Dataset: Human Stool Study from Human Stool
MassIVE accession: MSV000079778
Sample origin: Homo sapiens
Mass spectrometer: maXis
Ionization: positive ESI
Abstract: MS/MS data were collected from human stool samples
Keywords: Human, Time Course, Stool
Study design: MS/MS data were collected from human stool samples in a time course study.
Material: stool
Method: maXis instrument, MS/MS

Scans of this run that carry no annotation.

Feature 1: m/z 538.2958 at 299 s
112.075:2 133.086:9 138.092:2 144.077:5 164.107:2 166.089:4 177.111:6 235.145:2 242.152:2 255.159:3 268.169:3 297.685:2 310.698:3 323.701:3 334.885:2 347.216:2 355.890:2 363.236:2 364.231:4 366.725:2 379.233:3 391.924:3 392.248:3 401.251:2 434.773:2 535.287:4 535.789:4 538.296:100

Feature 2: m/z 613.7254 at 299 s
164.107:38 255.157:54 268.169:32 297.689:41 298.188:35 310.693:54 311.193:38 323.700:45 327.209:71 355.893:62 364.229:55 366.226:52 379.236:91 392.914:44 393.248:33 401.254:58 408.929:40 409.918:35 429.931:42 434.772:68 437.282:100 437.948:38 438.944:41 446.944:36 447.774:35 465.967:51 466.312:38 475.293:48

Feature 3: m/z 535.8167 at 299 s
131.084:6 133.086:100 144.076:54 166.089:43 175.095:6 177.111:77 178.114:13 188.102:15 210.115:13 221.137:21 222.142:6 233.071:8 243.122:6 251.075:7 255.157:14 262.121:7 281.180:8 323.699:8 364.227:7 375.200:8 379.741:6 435.221:8 513.270:9 523.262:6

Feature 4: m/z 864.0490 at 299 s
297.682:37 298.184:36 310.690:58 323.696:36 353.220:34 366.230:98 366.732:44 379.233:56 379.738:43 395.741:48 408.749:49 421.766:42 434.771:55 435.272:39 447.777:51 490.300:100 490.801:34 503.317:53 514.832:65 557.357:87 559.352:44 571.857:38 727.969:33 812.516:31 855.050:92 855.545:62 856.054:50 856.563:51

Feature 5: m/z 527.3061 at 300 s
102.067:12 117.091:5 124.080:11 131.070:6 133.086:100 134.089:8 144.076:26 146.093:11 155.099:6 166.090:15 175.097:8 177.112:59 178.114:11 188.103:6 199.096:3 221.138:20 243.115:4 265.162:6 287.146:6 309.194:4 349.180:4 391.193:4 419.222:5 437.230:4 463.247:5 479.250:5 507.281:3 523.270:7

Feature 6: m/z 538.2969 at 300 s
133.085:6 138.093:1 144.077:6 166.091:3 177.111:4 190.124:1 221.139:1 242.151:2 255.160:2 297.688:1 310.200:1 310.693:1 323.700:1 335.217:1 355.889:1 363.238:2 364.232:2 372.896:1 379.235:1 391.922:2 392.254:1 392.915:1 401.250:2 513.773:1 535.289:4 535.789:4 536.292:2 538.297:100

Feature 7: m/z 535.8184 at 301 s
131.069:9 133.085:100 144.076:88 166.089:31 175.097:12 177.112:95 178.115:12 188.103:19 210.114:10 221.136:32 233.071:14 240.110:17 242.148:14 251.082:9 255.158:11 262.123:12 265.165:9 283.176:10 310.694:11 323.702:14 327.204:10 363.238:12 364.234:9 379.234:10 391.926:11 401.244:11 513.274:9

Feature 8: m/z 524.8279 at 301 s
102.066:10 117.091:6 124.080:16 131.067:5 133.086:100 134.090:8 135.090:5 144.076:29 146.094:10 155.099:8 166.089:20 175.093:10 177.112:94 178.112:13 188.102:13 199.125:7 210.107:5 221.137:29 239.151:9 243.119:5 265.166:8 305.160:6 347.170:6 363.150:6 435.222:6 463.245:5 481.255:6 523.269:14

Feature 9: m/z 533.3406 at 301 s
102.065:12 124.080:8 129.102:8 131.069:11 133.086:100 134.090:9 144.077:62 155.098:13 166.091:35 177.112:100 178.117:12 188.103:16 196.084:9 199.093:10 210.113:7 218.097:16 221.140:33 222.136:11 233.069:20 240.111:14 249.124:10 309.196:10 365.142:8 435.222:7 463.248:10 513.274:11 513.779:12 523.269:10

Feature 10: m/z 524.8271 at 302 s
89.061:6 102.067:15 117.090:7 124.080:16 131.073:6 133.085:100 144.076:40 146.093:6 155.095:12 166.088:16 177.111:62 178.115:8 195.126:5 199.094:5 199.123:6 221.138:14 243.126:6 254.136:5 263.142:5 265.165:8 283.180:6 287.142:11 309.187:6 331.178:9 347.166:6 375.195:10 419.226:9 523.272:10

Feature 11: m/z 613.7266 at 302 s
138.091:46 164.106:38 242.156:43 255.158:48 297.686:51 310.692:75 311.196:31 323.701:41 336.712:38 355.893:50 364.229:55 364.898:39 366.228:51 379.236:47 392.244:31 392.747:31 392.912:53 401.253:47 401.916:32 408.929:44 409.266:38 409.928:40 429.931:39 437.283:100 437.952:51 438.274:59 447.275:41 475.298:57

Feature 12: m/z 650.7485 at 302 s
131.085:43 138.092:46 147.117:41 150.092:39 242.154:51 297.684:44 310.692:58 323.697:52 327.211:40 355.887:41 364.225:65 373.227:43 379.233:50 383.912:66 392.915:67 401.253:84 421.761:52 429.936:42 438.274:100 445.953:64 446.288:42 466.963:39 474.307:63 474.974:43 475.299:59 483.973:53 484.304:73 502.657:55

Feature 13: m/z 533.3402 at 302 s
111.074:9 122.065:10 133.086:100 134.091:9 144.076:51 166.090:35 174.069:12 177.112:69 188.103:27 207.056:11 210.118:13 221.138:33 233.070:10 240.115:16 263.155:8 277.096:10 303.121:9 321.120:12 332.182:9 334.188:10 347.166:11 349.177:9 365.145:12 375.197:13 420.230:9 479.216:13 513.273:12 513.773:9

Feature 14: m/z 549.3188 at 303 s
102.067:16 113.060:3 117.091:5 124.081:10 133.086:100 134.090:6 144.076:39 146.095:4 155.098:7 166.089:23 175.096:5 177.112:75 178.116:6 188.102:7 199.093:4 221.138:21 243.117:5 265.163:5 283.174:5 287.145:5 331.174:3 347.166:5 375.194:5 435.217:4 479.246:4 481.266:4 507.279:4 523.273:5

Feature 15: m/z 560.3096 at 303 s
122.065:1 133.086:5 134.090:1 144.076:5 166.089:3 177.112:4 188.101:2 221.139:1 243.119:1 262.125:1 265.167:1 277.094:1 331.175:1 463.250:1 551.312:1 557.300:3 557.805:4 558.301:1 560.310:100

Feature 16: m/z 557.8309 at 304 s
102.067:7 122.063:6 124.079:8 133.086:100 134.088:11 144.076:63 155.097:6 166.089:43 177.112:87 178.116:8 188.102:31 210.115:7 218.098:8 221.139:29 233.070:7 265.164:8 287.144:6 309.189:7 331.175:8 375.197:6 435.218:6 463.250:7

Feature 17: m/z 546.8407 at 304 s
102.067:21 117.089:5 124.081:10 131.070:5 133.086:100 134.089:9 144.076:45 146.092:8 155.099:12 166.089:22 175.095:6 177.112:64 178.114:7 188.101:7 199.122:3 210.119:5 221.137:20 222.137:3 265.163:6 287.147:3 331.173:5 347.163:3 349.183:3 393.207:3 435.213:4 479.242:3 523.270:5 545.288:5

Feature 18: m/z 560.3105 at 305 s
131.070:1 133.086:9 134.087:1 144.077:6 166.089:4 168.104:1 175.097:1 177.113:8 178.116:1 188.104:1 199.093:1 221.137:1 277.095:1 287.147:1 331.175:1 525.285:1 557.304:2 557.803:4 558.305:2 558.807:1 560.310:100

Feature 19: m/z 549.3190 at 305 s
102.067:10 117.093:6 124.082:10 131.070:15 133.086:100 134.090:10 144.076:45 146.096:5 155.099:11 166.089:27 175.095:6 177.112:80 178.117:11 188.102:11 199.094:5 199.123:4 210.116:5 221.138:28 222.138:6 243.121:8 265.159:6 283.177:5 287.146:5 331.173:5 349.179:5 375.200:7 419.223:6 479.241:4

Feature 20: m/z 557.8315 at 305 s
102.068:18 122.065:9 124.080:13 133.086:100 134.089:8 144.077:46 146.092:11 155.099:15 166.091:25 175.097:7 177.111:64 178.115:8 188.102:19 196.086:6 221.137:23 233.071:6 240.110:6 262.123:7 265.165:7 283.174:7 284.139:7 331.171:5 349.176:5 419.226:6 435.218:6 507.271:6 535.290:8

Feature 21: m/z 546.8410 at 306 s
102.068:16 124.080:15 131.070:5 133.085:100 134.088:4 144.076:25 155.098:11 157.083:3 166.089:16 168.105:5 175.098:5 177.111:45 178.113:6 188.101:4 199.092:4 199.127:4 221.139:13 309.193:5 331.171:4 375.201:4 391.195:4 419.228:5 437.241:4 463.249:4 481.256:4 507.272:3 523.269:4 545.286:5

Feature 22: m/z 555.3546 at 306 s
102.068:12 124.081:9 131.073:9 133.086:100 144.076:65 145.078:9 152.062:8 155.096:11 161.069:10 166.091:41 177.112:80 178.118:8 188.104:23 210.116:9 218.099:9 221.139:41 232.129:18 240.114:9 251.078:12 254.148:9 262.125:17 277.096:18 287.151:10 305.151:16 391.192:8 393.207:10 479.245:9 551.299:8

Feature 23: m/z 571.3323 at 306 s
102.067:17 122.064:4 124.081:10 131.070:9 133.086:100 134.089:9 144.077:49 146.091:6 155.098:10 166.090:29 175.097:6 177.112:80 178.117:8 188.103:14 199.094:5 199.123:4 210.116:5 221.138:22 222.141:6 243.120:4 265.162:5 287.146:6 375.198:5 437.232:4 479.245:5 523.274:5 567.299:4 569.313:5

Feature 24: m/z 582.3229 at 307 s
133.086:6 134.089:1 144.077:5 166.091:3 177.111:4 188.104:1 199.093:1 210.116:1 221.139:2 287.149:1 331.170:1 391.194:1 579.312:3 579.816:4 580.316:2 580.820:1 582.323:100

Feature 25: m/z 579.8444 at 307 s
102.067:9 124.081:8 131.071:10 133.086:100 134.090:7 144.076:69 166.090:58 175.095:8 177.112:80 178.117:8 188.102:25 210.115:13 221.138:23 232.129:8 265.167:7 277.095:7 287.147:5 309.192:7 331.171:10 569.315:8

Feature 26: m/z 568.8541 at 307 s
102.068:13 117.091:3 124.081:8 131.070:5 133.086:100 134.089:6 144.077:33 146.092:7 155.099:11 166.089:19 175.096:5 177.112:71 178.116:6 188.102:9 199.095:3 199.122:5 210.114:3 221.137:20 222.140:3 265.164:4 283.174:3 287.148:3 309.190:4 419.224:3 435.219:3 479.249:4 523.274:3 567.298:4

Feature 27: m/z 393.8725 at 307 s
133.087:15 138.033:13 139.052:22 145.017:28 147.037:16 152.060:29 161.063:31 163.029:33 174.073:52 181.040:15 183.080:20 189.043:48 196.086:39 205.096:14 207.054:52 218.097:38 233.069:75 234.074:13 240.111:45 251.079:51 259.086:18 262.125:27 271.130:15 277.096:89 284.141:21 321.124:23 365.150:26 393.873:100

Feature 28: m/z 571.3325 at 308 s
102.067:15 111.074:4 124.081:9 131.070:10 133.086:100 134.089:6 144.077:53 146.094:7 155.099:11 166.089:26 175.095:6 177.112:72 178.116:7 188.103:12 199.094:5 199.120:4 210.116:5 221.137:28 243.120:5 265.163:6 287.145:4 331.171:7 435.220:6 479.247:5 481.259:5 567.295:5 568.298:4 569.314:6

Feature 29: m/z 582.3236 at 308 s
102.067:1 131.071:1 133.086:7 134.089:1 144.076:5 166.089:3 177.112:6 188.103:2 196.084:1 221.137:1 222.141:1 232.129:1 265.166:1 309.188:1 419.230:1 479.250:1 523.268:1 569.315:1 579.313:2 579.818:3 580.317:1 580.821:1 582.323:100

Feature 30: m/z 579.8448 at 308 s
102.067:10 124.080:9 131.069:9 133.085:100 134.089:8 144.077:48 146.093:6 155.099:7 166.090:42 177.112:62 178.115:9 188.102:22 199.093:7 210.118:10 221.138:19 232.131:4 233.070:5 262.128:5 349.187:6 375.199:5 419.220:4 551.297:4
